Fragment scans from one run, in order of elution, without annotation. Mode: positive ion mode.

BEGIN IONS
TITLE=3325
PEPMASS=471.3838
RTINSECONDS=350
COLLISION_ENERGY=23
405.3224 100
249.1224 52
242.9358 49
174.9004 54
169.1237 55
119.0851 51
END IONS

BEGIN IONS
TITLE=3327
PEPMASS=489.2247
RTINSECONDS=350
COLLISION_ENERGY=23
489.2247 100
435.6744 3
433.2493 5
377.1881 4
207.0397 2
190.1843 2
169.8814 3
166.0858 2
81.9614 2
64.0724 2
59.9417 2
END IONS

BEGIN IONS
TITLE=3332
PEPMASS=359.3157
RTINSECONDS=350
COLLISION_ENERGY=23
359.3120 100
346.2535 51
211.0289 61
195.0566 47
141.8190 42
85.0386 44
52.0070 48
END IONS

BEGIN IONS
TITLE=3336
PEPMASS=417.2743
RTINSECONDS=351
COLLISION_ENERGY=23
417.2757 100
348.9858 59
302.8832 65
135.0269 59
130.0156 58
END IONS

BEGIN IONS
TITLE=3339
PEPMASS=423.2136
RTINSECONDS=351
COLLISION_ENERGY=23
423.2140 100
238.9127 3
236.9389 3
184.1516 3
154.9189 3
101.0708 14
83.8727 3
79.8912 2
END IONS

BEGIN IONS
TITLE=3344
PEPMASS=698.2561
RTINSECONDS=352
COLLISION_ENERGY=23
622.6911 42
369.1222 99
337.7291 47
295.1029 100
246.9779 43
239.0943 50
226.2794 50
184.0736 82
180.2085 41
102.1275 38
END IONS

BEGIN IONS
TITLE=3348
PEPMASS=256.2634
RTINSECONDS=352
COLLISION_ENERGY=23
256.2632 100
END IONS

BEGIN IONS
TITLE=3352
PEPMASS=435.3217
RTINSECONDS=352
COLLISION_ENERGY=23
431.1849 100
391.8264 76
225.8457 77
154.0671 74
132.9471 67
78.0727 78
71.8903 73
57.0393 83
56.9031 76
END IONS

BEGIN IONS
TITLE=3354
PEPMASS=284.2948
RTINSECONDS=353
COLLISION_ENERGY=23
284.2945 100
END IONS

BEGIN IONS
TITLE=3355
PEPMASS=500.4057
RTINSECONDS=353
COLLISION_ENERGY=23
476.4023 100
458.3904 34
354.3413 29
295.7846 27
285.8962 28
208.8101 27
END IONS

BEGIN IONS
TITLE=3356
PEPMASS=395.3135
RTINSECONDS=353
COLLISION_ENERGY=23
395.3135 100
290.3031 3
270.7696 3
237.1573 3
201.0717 4
102.9385 3
63.0004 3
END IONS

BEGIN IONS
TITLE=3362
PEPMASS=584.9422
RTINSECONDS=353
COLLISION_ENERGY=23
383.3488 78
371.2281 100
243.2318 89
136.9261 76
134.9321 75
133.0860 78
129.0602 86
END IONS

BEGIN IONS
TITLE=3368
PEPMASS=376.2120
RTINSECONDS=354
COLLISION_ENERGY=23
376.2121 100
285.7946 56
192.1796 52
156.0053 52
133.8998 54
END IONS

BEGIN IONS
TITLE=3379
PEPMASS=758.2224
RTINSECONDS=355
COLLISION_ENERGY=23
740.5303 4
699.4604 6
575.4663 5
503.1070 43
429.0883 62
415.0364 36
359.0282 38
355.0697 42
341.0186 9
299.0616 98
295.1025 6
281.0510 30
239.0946 18
225.0441 6
221.0842 17
184.0733 100
167.0556 9
149.0448 7
END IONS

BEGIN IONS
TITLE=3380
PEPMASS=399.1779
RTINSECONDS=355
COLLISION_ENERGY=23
399.1777 100
381.3561 1
380.3515 2
274.2224 1
134.1176 3
117.1195 1
116.1069 2
103.8918 1
50.9334 1
END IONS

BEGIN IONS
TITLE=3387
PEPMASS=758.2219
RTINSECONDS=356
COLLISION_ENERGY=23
504.1085 23
503.1081 14
430.0894 17
429.0886 19
416.0376 12
415.0356 12
360.0282 8
359.0292 15
356.0714 12
355.0714 12
300.0627 20
299.0619 40
282.0516 9
281.0517 17
239.0956 10
185.0770 8
184.0733 100
149.0452 9
END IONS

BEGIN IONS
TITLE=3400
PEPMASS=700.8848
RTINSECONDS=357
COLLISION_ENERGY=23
700.8850 48
692.3851 4
679.3918 2
641.9590 2
599.3489 2
315.0883 9
314.0846 100
295.1038 2
264.2701 2
202.0888 4
201.2103 2
194.8836 2
187.9377 3
161.0983 2
147.9351 2
END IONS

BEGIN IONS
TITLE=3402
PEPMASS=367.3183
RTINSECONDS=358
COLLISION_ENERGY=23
367.3180 100
86.0600 1
END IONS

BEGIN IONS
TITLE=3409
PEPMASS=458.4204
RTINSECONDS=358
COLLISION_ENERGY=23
455.9345 100
352.2235 71
237.0802 88
234.1367 66
202.0658 96
153.1155 64
85.9468 70
50.9306 59
END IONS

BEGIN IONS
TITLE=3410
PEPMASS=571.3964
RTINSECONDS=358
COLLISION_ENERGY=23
571.3963 100
499.2444 1
427.1848 1
355.1294 1
END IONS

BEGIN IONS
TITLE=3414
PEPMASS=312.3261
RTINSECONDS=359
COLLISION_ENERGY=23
312.3259 100
END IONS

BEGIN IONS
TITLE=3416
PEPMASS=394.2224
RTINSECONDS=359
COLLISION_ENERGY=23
297.3540 93
170.8782 100
117.9613 84
72.0198 96
END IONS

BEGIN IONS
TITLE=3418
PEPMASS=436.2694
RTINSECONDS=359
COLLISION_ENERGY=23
250.2957 84
121.0179 100
116.9800 92
104.0699 86
53.0218 90
END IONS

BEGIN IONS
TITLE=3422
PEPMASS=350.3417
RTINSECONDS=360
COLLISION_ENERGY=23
350.3417 100
332.8925 1
222.0047 1
220.9343 1
67.0733 1
END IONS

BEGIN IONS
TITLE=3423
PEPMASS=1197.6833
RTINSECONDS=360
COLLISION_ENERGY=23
1197.6830 100
1180.6736 3
1179.6726 20
1176.7141 1
1175.7058 1
885.6110 3
884.6063 16
520.5084 1
336.0667 15
END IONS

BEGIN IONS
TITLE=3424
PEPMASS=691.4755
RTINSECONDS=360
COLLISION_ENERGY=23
691.4745 23
521.4595 9
426.1741 8
403.4560 8
321.2356 7
262.7479 8
233.1163 8
214.0820 12
184.0732 23
183.0624 100
END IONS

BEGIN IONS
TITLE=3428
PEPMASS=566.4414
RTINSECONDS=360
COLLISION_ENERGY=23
377.8224 65
335.0612 62
202.0657 100
98.9437 69
END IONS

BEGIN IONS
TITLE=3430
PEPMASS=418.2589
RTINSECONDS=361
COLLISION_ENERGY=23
237.1282 100
215.2483 77
176.8776 88
118.8555 88
112.8482 79
93.8590 94
END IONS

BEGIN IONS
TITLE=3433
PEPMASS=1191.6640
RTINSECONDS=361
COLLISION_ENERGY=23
1191.6698 100
1186.5868 2
1175.7137 2
1173.6576 2
988.5870 2
901.5741 4
900.5786 33
885.6094 4
884.6060 20
882.5556 2
852.0356 2
780.5273 3
747.2476 2
654.9402 2
542.2990 23
477.0484 2
321.0492 3
261.0288 2
END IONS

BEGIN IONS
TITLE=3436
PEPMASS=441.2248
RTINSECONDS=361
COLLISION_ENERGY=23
441.2245 100
188.1009 1
75.9593 1
69.8865 1
59.9583 1
END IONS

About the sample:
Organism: Homo sapiens
Acquired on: Thermo Orbitrap Exploris 240
Time: 48 hours post infection
Material: cultured fibroblast cells
Treatment: HCMV infection (TB40/E-GFP)
Strain: HFF-hTERT fibroblasts
This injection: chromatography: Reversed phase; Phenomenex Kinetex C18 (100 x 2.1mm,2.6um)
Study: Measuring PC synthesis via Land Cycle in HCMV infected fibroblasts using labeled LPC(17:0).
